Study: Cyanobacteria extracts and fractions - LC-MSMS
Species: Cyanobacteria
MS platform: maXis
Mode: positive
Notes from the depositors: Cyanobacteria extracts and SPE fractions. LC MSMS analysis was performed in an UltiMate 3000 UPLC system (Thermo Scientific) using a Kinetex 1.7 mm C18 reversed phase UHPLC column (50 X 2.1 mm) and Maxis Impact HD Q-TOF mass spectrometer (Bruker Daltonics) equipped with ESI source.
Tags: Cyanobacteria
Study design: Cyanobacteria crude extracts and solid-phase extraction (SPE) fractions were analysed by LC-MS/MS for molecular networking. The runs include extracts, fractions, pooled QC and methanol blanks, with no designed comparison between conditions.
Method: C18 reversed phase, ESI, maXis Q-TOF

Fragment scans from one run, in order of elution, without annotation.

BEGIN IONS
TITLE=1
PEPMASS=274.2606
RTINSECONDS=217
70.0326 3
84.9305 7
88.0458 13
102.0651 8
102.9434 3
106.0587 13
119.0606 3
140.8946 3
174.8774 3
188.9013 2
212.8992 2
256.2495 15
257.2510 4
274.2613 100
END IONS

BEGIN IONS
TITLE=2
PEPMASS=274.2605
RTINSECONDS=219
84.9298 3
85.0724 3
88.0462 10
89.0491 2
102.0624 6
106.0588 9
156.8692 2
158.9055 2
160.9497 3
191.0061 2
210.9317 2
212.9322 3
214.9063 2
228.9445 2
230.2280 7
256.2485 19
257.2506 3
274.2607 100
END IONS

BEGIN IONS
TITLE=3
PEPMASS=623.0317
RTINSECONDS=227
125.9667 4
269.9239 4
287.9346 4
289.9332 6
290.9150 4
291.9270 5
329.9485 4
331.9441 11
333.9388 4
351.9510 6
353.9471 5
373.9568 5
393.9628 22
395.9591 4
413.9709 15
415.9661 13
455.9819 20
457.9779 7
475.9896 18
477.9842 34
478.9885 4
540.0034 94
541.0072 10
558.0150 29
623.0312 100
END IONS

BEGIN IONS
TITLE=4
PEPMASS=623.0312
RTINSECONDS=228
269.9240 4
289.9297 6
290.9150 5
291.9258 4
329.9476 4
331.9423 10
351.9493 8
353.9464 4
393.9635 19
395.9567 4
413.9702 13
415.9659 13
455.9820 19
457.9787 7
475.9901 21
477.9851 37
540.0035 91
541.0074 11
558.0159 29
623.0316 100
END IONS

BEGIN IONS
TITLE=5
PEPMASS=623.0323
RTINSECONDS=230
289.9315 6
291.9270 4
331.9444 10
351.9505 7
353.9494 4
373.9568 5
393.9639 20
395.9596 4
413.9709 13
415.9663 13
455.9828 17
457.9779 5
475.9895 21
477.9852 34
540.0041 87
541.0065 11
558.0161 28
623.0322 100
END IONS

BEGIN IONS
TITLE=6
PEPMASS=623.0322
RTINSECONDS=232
269.9237 4
289.9305 6
290.9149 4
331.9429 9
333.9396 4
351.9517 7
353.9458 4
393.9634 20
413.9695 12
415.9655 12
455.9819 17
457.9781 5
475.9894 19
477.9849 32
540.0041 87
541.0070 12
558.0151 27
623.0316 100
END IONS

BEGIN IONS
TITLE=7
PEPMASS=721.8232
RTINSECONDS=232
90.9469 4
168.0766 4
185.0237 5
208.0764 5
243.0954 5
248.9007 4
359.1575 3
469.7006 5
528.2422 100
528.7408 77
529.2450 27
529.7516 7
530.2341 7
531.2360 4
582.2385 3
613.2545 5
613.7512 4
614.2536 9
620.7971 37
621.2950 18
621.7958 9
622.2924 5
623.8029 5
624.3148 5
629.2662 58
629.7693 37
630.2722 23
630.7701 6
644.0037 4
645.0091 5
683.3303 3
721.8217 62
END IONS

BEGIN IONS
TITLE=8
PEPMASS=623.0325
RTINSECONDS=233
269.9236 4
289.9301 5
331.9433 10
333.9407 4
351.9501 7
353.9478 4
373.9561 4
393.9629 22
413.9698 13
415.9668 11
455.9812 15
457.9777 6
475.9907 18
477.9847 31
540.0029 88
541.0068 9
558.0164 26
623.0320 100
END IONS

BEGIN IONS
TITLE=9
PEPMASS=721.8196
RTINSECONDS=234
140.0815 6
166.0633 4
168.0803 6
226.9328 4
282.8854 3
359.1662 4
394.6656 5
416.1632 4
469.7029 7
519.2354 6
528.2410 100
528.7412 79
529.2395 25
529.7475 7
530.2352 8
530.7324 3
544.8259 4
595.2482 4
600.2711 4
613.2504 16
613.7483 6
620.7915 43
621.3009 13
621.7969 8
622.0266 3
623.8015 12
624.3021 7
626.9651 5
629.2706 39
629.7672 42
630.2682 13
631.2769 5
638.2729 4
706.8225 4
709.8248 4
721.8215 46
END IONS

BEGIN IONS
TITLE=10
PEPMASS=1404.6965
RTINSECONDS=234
140.0835 10
168.0812 68
223.1273 17
241.1404 7
243.0958 15
251.1249 11
334.1685 76
335.1741 18
336.0962 10
408.2425 16
436.2388 100
437.2448 28
447.2575 14
519.2775 30
520.2822 17
606.2096 28
607.2081 9
632.3663 79
633.3674 14
638.2297 7
723.2872 7
749.3972 14
750.3889 8
901.4102 12
902.4182 12
919.4151 55
920.4160 34
921.4040 11
951.4548 12
1169.5481 13
1184.6378 20
1185.6229 16
1354.6562 33
1355.6755 31
1356.6790 13
1386.6797 7
END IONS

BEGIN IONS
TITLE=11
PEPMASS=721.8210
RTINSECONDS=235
226.9349 4
417.1494 4
436.2358 4
467.2138 4
486.8286 5
528.2383 100
528.7371 55
529.2385 44
529.7386 7
531.2601 7
590.7662 6
592.2603 5
599.2806 4
613.2514 4
613.7620 7
614.2537 6
620.7899 30
621.2897 23
621.7935 10
622.0270 5
622.3012 6
623.7994 12
624.8083 7
629.2664 35
629.7628 28
630.2712 10
630.7661 4
688.2132 4
703.1507 4
705.8144 7
708.8192 4
721.8264 35
END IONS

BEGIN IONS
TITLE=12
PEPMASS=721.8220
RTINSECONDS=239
148.9868 6
230.0590 6
417.1651 8
518.8016 7
527.7344 6
528.2385 100
528.7410 69
529.2457 19
529.7388 10
531.2468 8
613.2535 8
614.2502 6
616.7559 6
620.7910 36
621.2939 39
621.7876 8
622.0255 8
622.2928 6
623.8019 25
624.2990 7
629.2684 36
629.7653 45
630.2737 6
632.7780 6
644.0186 7
653.8555 6
708.8156 10
709.3100 6
721.8171 34
END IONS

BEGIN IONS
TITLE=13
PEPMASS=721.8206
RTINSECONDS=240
168.0823 7
208.0754 6
470.1982 4
519.2423 6
519.8913 3
528.2400 100
528.7387 56
529.2440 22
529.7540 6
531.2336 4
532.7338 3
548.7462 3
563.7163 4
577.7637 3
592.2675 5
600.2682 3
613.2515 15
613.7539 9
614.2562 5
614.9338 4
620.7916 32
621.2955 21
621.7964 20
622.0129 4
622.2886 6
623.8001 17
624.3084 7
629.2679 30
629.7686 42
630.2653 11
630.7725 10
632.2721 3
706.8173 4
708.8190 9
709.3153 7
721.8229 35
END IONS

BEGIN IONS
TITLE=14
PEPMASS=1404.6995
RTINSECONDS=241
140.0834 17
168.0799 54
223.1299 11
241.1387 7
243.0976 9
251.1238 8
334.1664 77
335.1679 12
336.1012 7
408.2497 11
436.1815 14
436.2389 100
437.2390 30
447.2572 8
519.2797 36
520.2853 7
606.2065 25
607.2109 11
632.3002 7
632.3681 52
633.3759 17
749.3872 13
750.4011 11
919.4187 46
920.4146 20
951.4423 7
999.5270 8
1170.5520 9
1184.6283 31
1185.6443 17
1186.6196 8
1336.6501 11
1337.6591 7
1354.6577 25
1355.6681 25
1356.6493 8
END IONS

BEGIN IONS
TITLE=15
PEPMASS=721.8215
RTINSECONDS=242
166.0678 6
168.0812 4
226.9352 4
336.0939 4
356.8676 3
389.1822 4
528.2401 100
528.7402 56
529.2461 14
529.7463 10
530.2417 6
530.7597 4
531.2459 4
570.2515 3
591.2585 7
598.2714 6
613.2533 25
613.7560 15
614.2555 6
616.2511 7
616.7592 3
620.2593 4
620.7956 26
621.2957 20
621.7960 13
623.7994 6
624.3034 12
629.2668 47
629.7648 45
630.2711 19
630.7719 6
631.2590 4
706.3005 6
708.8204 8
709.3152 7
721.8187 52
END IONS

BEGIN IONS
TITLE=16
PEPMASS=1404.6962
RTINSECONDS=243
140.0850 11
168.0809 49
223.1319 6
251.1237 13
334.1690 49
335.1692 16
352.1792 9
408.2383 7
436.2386 100
437.2414 21
438.2549 5
519.2805 26
520.2725 7
606.2068 9
607.2137 5
632.3680 45
633.3671 14
634.3691 10
644.0204 5
749.3873 11
750.3947 6
901.3942 8
919.4136 46
920.4071 17
921.4479 5
999.5164 8
1169.5416 9
1184.6415 23
1185.6355 21
1186.6569 8
1336.6604 6
1337.6509 5
1354.6598 23
1355.6670 17
1356.6714 9
1386.6743 7
END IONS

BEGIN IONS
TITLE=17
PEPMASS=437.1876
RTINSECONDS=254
142.9957 4
314.4189 5
437.1884 100
END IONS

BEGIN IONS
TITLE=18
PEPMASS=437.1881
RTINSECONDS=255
84.9296 7
148.9877 9
283.1132 16
318.7296 5
323.1749 6
437.1877 100
END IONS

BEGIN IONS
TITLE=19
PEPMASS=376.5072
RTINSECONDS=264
130.9777 13
148.9889 14
167.0029 11
169.0039 7
217.9796 5
235.0469 5
278.9154 5
315.1566 6
321.1460 6
322.1505 5
327.1502 5
339.1551 33
340.1590 10
357.1634 100
358.1706 25
359.1810 15
END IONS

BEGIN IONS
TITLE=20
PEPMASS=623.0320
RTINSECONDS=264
289.9310 4
291.9264 4
331.9435 9
333.9387 4
351.9495 7
373.9557 5
393.9636 17
395.9588 4
413.9695 12
415.9662 10
455.9821 17
457.9790 5
475.9896 20
477.9847 32
540.0029 83
541.0072 10
558.0145 29
623.0319 100
END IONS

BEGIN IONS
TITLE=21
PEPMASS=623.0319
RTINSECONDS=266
289.9306 5
331.9435 10
351.9489 6
353.9460 4
373.9575 4
393.9641 14
413.9698 11
415.9662 11
455.9815 15
457.9768 5
475.9889 17
477.9850 28
540.0043 81
541.0084 8
558.0150 24
623.0314 100
END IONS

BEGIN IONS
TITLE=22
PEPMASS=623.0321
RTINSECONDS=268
289.9297 6
331.9438 10
351.9500 7
353.9452 4
393.9627 20
395.9591 4
413.9709 12
415.9670 12
455.9836 18
457.9782 6
475.9902 21
477.9847 33
478.9846 4
540.0035 87
541.0045 10
558.0143 28
623.0319 100
END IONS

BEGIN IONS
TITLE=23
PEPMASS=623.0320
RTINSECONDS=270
289.9310 6
331.9429 9
351.9509 8
353.9447 4
393.9639 18
413.9705 13
415.9657 10
455.9830 18
457.9784 6
475.9882 19
477.9849 33
478.9851 4
540.0040 85
541.0083 10
558.0140 29
559.0181 4
623.0318 100
END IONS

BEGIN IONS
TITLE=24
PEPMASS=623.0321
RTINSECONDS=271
269.9231 4
289.9305 7
290.9163 4
291.9260 4
311.9375 4
331.9436 11
351.9507 8
353.9476 4
393.9639 21
395.9595 4
413.9714 13
415.9668 11
455.9821 16
457.9796 5
475.9886 19
477.9859 37
478.9807 4
540.0043 89
541.0050 11
558.0138 27
559.0190 4
623.0317 100
END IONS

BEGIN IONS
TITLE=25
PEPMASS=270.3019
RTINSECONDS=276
115.9767 2
136.9794 1
144.9049 2
160.9015 3
178.9147 2
184.1850 3
186.2023 33
196.9277 2
226.2387 2
268.2611 5
270.3018 100
END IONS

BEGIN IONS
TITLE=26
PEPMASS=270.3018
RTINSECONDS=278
85.0724 1
102.0994 3
129.9833 1
130.9760 1
132.9066 1
141.0522 1
143.0616 1
151.9583 1
158.9083 1
184.1858 4
186.2016 29
187.2048 3
268.2616 2
270.3015 100
END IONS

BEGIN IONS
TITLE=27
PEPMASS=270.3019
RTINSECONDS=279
84.9293 1
102.1002 5
107.0566 1
114.1041 1
153.0477 1
184.1879 4
186.2025 29
187.2037 2
188.8964 1
238.9090 1
270.3015 100
END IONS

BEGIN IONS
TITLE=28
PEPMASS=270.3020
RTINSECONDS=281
84.9289 1
85.0725 2
102.0997 2
128.0382 1
132.9032 1
144.9052 1
152.0394 1
158.1655 1
158.9093 1
184.1855 3
186.2024 36
186.9324 1
187.2073 1
188.8968 1
270.3018 100
END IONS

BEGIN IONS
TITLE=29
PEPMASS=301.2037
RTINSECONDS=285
93.0414 25
95.0570 18
105.0421 50
107.0594 15
115.0267 16
117.0428 55
119.0597 44
121.0747 12
129.0439 57
130.0521 14
131.0611 100
133.0768 24
141.0440 17
143.0619 67
145.0768 39
147.0560 19
147.0927 27
149.0736 13
155.0634 35
157.0801 49
159.0955 27
167.0631 27
169.0779 20
171.0950 42
173.1101 25
181.0822 28
185.1125 43
189.0696 16
195.0997 17
199.0937 24
199.1278 14
213.1084 15
213.1450 25
241.1422 16
241.1806 13
301.2036 70
END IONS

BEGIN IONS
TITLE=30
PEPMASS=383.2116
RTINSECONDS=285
81.0389 6
102.0654 4
109.0749 10
133.0792 6
161.0802 5
175.0130 5
191.0315 4
195.0453 5
205.0227 4
209.0343 6
211.0461 4
222.0061 4
227.0475 20
235.0524 5
237.0322 6
239.0415 5
241.0698 11
244.0439 4
245.0608 7
245.0996 6
251.0501 5
253.0591 9
257.0616 12
261.0926 6
265.0862 4
269.0713 5
271.1139 4
295.0853 4
339.1785 4
361.1817 4
363.1816 7
381.1891 32
383.2117 100
END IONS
